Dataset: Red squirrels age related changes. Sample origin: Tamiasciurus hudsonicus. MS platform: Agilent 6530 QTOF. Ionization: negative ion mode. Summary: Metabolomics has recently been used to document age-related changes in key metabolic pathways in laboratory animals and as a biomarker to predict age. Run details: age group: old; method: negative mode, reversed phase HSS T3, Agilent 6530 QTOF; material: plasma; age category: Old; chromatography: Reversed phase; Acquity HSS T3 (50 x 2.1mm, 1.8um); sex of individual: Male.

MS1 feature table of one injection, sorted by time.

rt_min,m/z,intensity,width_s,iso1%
18.94,379.216,1.9e3,3,-
18.94,293.211,1.4e3,4,-
18.94,411.236,2.2e3,5,-
18.95,213.149,2.7e3,5,-
18.95,247.130,2.0e3,5,-
18.96,246.074,1.6e3,51,-
18.98,263.165,1.4e3,4,-
18.99,331.249,3.1e3,5,19
18.99,578.353,3.6e3,6,32
18.99,353.233,3.1e3,10,28
19.00,289.122,1.3e3,29,-
19.03,266.103,2.6e3,6,-
19.04,475.284,2.5e3,5,26
19.04,311.223,7.7e3,5,21
19.04,639.375,2.2e3,5,40
19.07,433.191,2.5e3,5,34
19.07,365.228,2.0e3,7,20
19.08,627.285,1.5e3,5,44
19.09,145.928,1.2e3,53,-
19.10,248.961,1.6e3,47,-
19.12,371.209,1.6e3,4,-
19.13,371.205,1.6e3,4,-
19.14,411.239,5.9e3,5,28
19.14,401.208,3.4e3,5,23
19.16,242.944,2.0e3,31,-
19.18,399.197,2.6e3,5,-
19.18,409.223,2.5e3,5,26
19.19,265.853,1.3e3,26,-
19.22,387.285,1.9e3,4,-
19.22,217.865,1.4e3,24,-
19.23,209.834,1.8e3,47,-
19.23,379.224,1.6e3,13,-
19.24,333.208,3.6e3,6,25
19.27,329.233,3.4e3,6,26
19.27,173.926,1.5e3,47,-
19.28,313.238,2.2e3,9,-
19.29,435.202,6.9e3,7,31
19.29,435.204,6.2e3,8,34
19.29,371.207,4.0e3,5,27
19.30,239.068,2.6e3,6,-
19.34,315.197,3.6e3,5,26
19.34,471.242,4.3e3,15,-
19.34,219.847,1.7e3,43,-
19.35,429.248,1.5e3,5,38
19.36,257.175,3.5e3,5,15
19.38,472.246,1.5e3,15,-
19.40,416.301,5.8e3,5,26
19.42,411.238,6.2e3,7,31
19.42,401.207,4.9e3,8,26
19.43,537.144,8.3e3,5,41
19.43,573.193,6.0e3,6,35
19.43,563.163,2.9e3,6,31
19.43,965.411,2.2e3,5,54
19.43,854.526,1.2e3,5,49
19.44,567.176,3.9e3,6,46
19.44,459.203,2.3e3,5,31
19.44,641.181,1.9e3,7,37
19.44,955.386,1.6e3,5,71
19.44,261.186,1.3e3,5,-
19.44,562.086,1.3e3,4,-
19.44,211.133,1.6e3,5,-
19.44,557.145,1.4e3,6,-
19.44,527.180,1.3e3,4,-
19.45,631.152,1.4e3,6,-
19.46,399.199,4.6e3,6,24
19.46,409.224,2.5e3,5,31
19.48,383.185,3.6e3,5,27
19.49,429.249,1.4e3,4,-
19.49,207.138,1.4e3,5,-
19.49,333.207,6.2e3,4,24
19.50,523.327,1.3e3,6,36
19.52,375.206,2.2e3,4,-
19.52,271.835,1.7e3,30,-
19.53,242.947,1.3e3,10,-
19.54,578.308,2.4e3,4,-
19.54,269.839,1.8e3,16,-
19.54,375.209,2.0e3,9,27
19.57,556.326,5.7e3,5,33
19.57,211.133,1.8e3,5,-
19.57,139.112,1.4e3,5,-
19.58,280.622,1.2e3,83,-
19.59,403.211,2.7e3,5,32
19.59,498.289,1.3e3,13,40
19.59,317.212,1.5e3,6,26
19.59,347.215,1.4e3,5,-
19.62,283.152,1.6e3,5,-
19.63,349.205,6.6e3,5,24
19.64,219.845,1.4e3,4,-
19.64,301.203,1.3e3,5,-
19.64,377.198,1.9e3,4,-
19.65,265.853,1.4e3,22,-
19.66,242.945,1.8e3,17,-
19.66,217.865,1.4e3,32,-
19.66,570.290,1.3e3,5,53
19.67,496.275,1.7e3,13,-
19.68,333.207,7.4e3,5,23
19.68,247.083,2.8e3,159,-
19.68,568.284,2.1e3,5,31
19.69,375.216,4.5e3,5,31
19.69,401.198,1.3e3,8,-
19.69,596.322,1.9e3,6,35
19.69,995.663,1.6e3,4,56
19.69,604.206,1.4e3,4,-
19.71,620.320,1.3e3,5,40
19.73,377.200,2.0e3,3,22
19.73,331.190,1.3e3,6,-
19.74,134.892,2.8e3,48,-
19.74,345.184,2.0e3,10,-
19.74,385.202,1.7e3,5,-
19.74,289.120,1.4e3,13,-
19.74,317.213,5.9e3,4,19
19.74,136.892,1.3e3,48,-
19.74,245.066,1.2e3,19,-
19.75,604.328,4.3e3,5,38
19.79,523.328,4.2e3,5,35
19.79,513.299,1.5e3,5,54
19.79,375.205,4.0e3,7,20
19.79,243.196,3.9e3,5,19
19.79,139.113,3.0e3,4,-
19.80,211.134,4.2e3,4,15
19.80,233.862,1.8e3,34,-
19.80,175.021,1.3e3,5,-
19.82,479.193,1.3e3,6,-
19.83,289.123,1.8e3,27,-
19.85,233.155,5.2e3,5,17
19.85,235.858,1.3e3,27,-
19.87,568.282,2.7e3,7,31
19.87,307.153,2.5e3,5,16
19.87,313.237,2.4e3,11,-
19.87,341.232,2.1e3,8,-
19.87,417.320,1.4e3,4,-
19.87,297.125,1.3e3,5,-
19.88,174.956,7.5e3,193,-
19.88,395.208,1.9e3,9,34
19.89,604.329,4.3e3,5,40
19.89,269.839,1.9e3,16,-
19.90,277.145,1.9e3,6,-
19.90,235.858,1.3e3,6,-
19.91,101.935,1.5e3,36,-
19.93,375.216,5.9e3,5,24
19.94,490.258,1.7e3,7,-
19.94,246.076,1.5e3,14,-
19.95,267.196,2.4e3,4,20
19.95,345.977,1.3e3,5,-
19.95,241.179,1.2e3,5,-
19.96,483.243,2.5e3,12,-
19.96,302.038,1.7e3,5,-
19.96,283.065,1.5e3,5,25
19.96,343.982,1.5e3,4,-
19.97,433.258,4.9e3,4,29
19.97,183.139,4.6e3,5,14
19.97,134.890,2.7e3,14,-
19.97,621.364,2.5e3,5,-
19.97,278.183,1.6e3,2,-
19.97,312.066,1.4e3,6,-
19.99,570.298,2.9e3,5,-
19.99,602.310,2.3e3,5,40
19.99,251.127,2.2e3,6,-
19.99,648.313,1.3e3,5,-
19.99,313.095,1.3e3,5,-
20.01,663.485,3.4e3,4,47
20.02,596.321,6.5e3,6,33
20.02,827.554,2.7e3,4,59
20.02,415.196,2.3e3,4,-
20.03,327.217,5.3e3,12,25
20.03,604.203,4.6e3,5,42
20.03,651.484,3.8e3,4,43
20.03,807.562,3.0e3,4,53
20.03,640.181,2.7e3,5,32
20.03,542.332,2.2e3,6,44
20.04,611.292,2.1e3,6,-
20.04,624.260,2.1e3,6,62
20.04,542.336,2.1e3,6,-
20.05,134.864,1.7e3,5,-
20.05,134.892,2.9e3,22,-
20.07,492.273,1.6e3,5,42
20.07,136.892,1.2e3,20,-
20.08,349.219,1.5e3,10,-
20.09,496.274,1.7e3,11,-
20.11,578.311,7.5e3,4,36
20.11,215.868,1.8e3,7,-
20.11,246.073,1.6e3,9,-
20.11,289.121,1.5e3,26,-
20.11,789.552,1.2e3,4,51
20.12,568.281,2.4e3,11,-
20.12,341.233,1.4e3,11,-
20.13,439.162,1.6e3,3,-
20.13,428.110,1.5e3,4,-
20.14,377.196,8.1e3,4,20
20.14,470.051,2.1e3,5,27
20.14,445.184,2.0e3,5,23
20.14,409.132,1.8e3,4,-
20.14,397.223,1.5e3,6,-
20.14,830.485,1.3e3,4,44
20.15,367.167,3.2e3,5,-
20.18,257.819,2.3e3,50,-
20.18,255.822,2.2e3,55,-
20.18,628.248,1.9e3,11,40
20.18,624.237,1.4e3,9,43
20.19,556.249,4.9e3,12,-
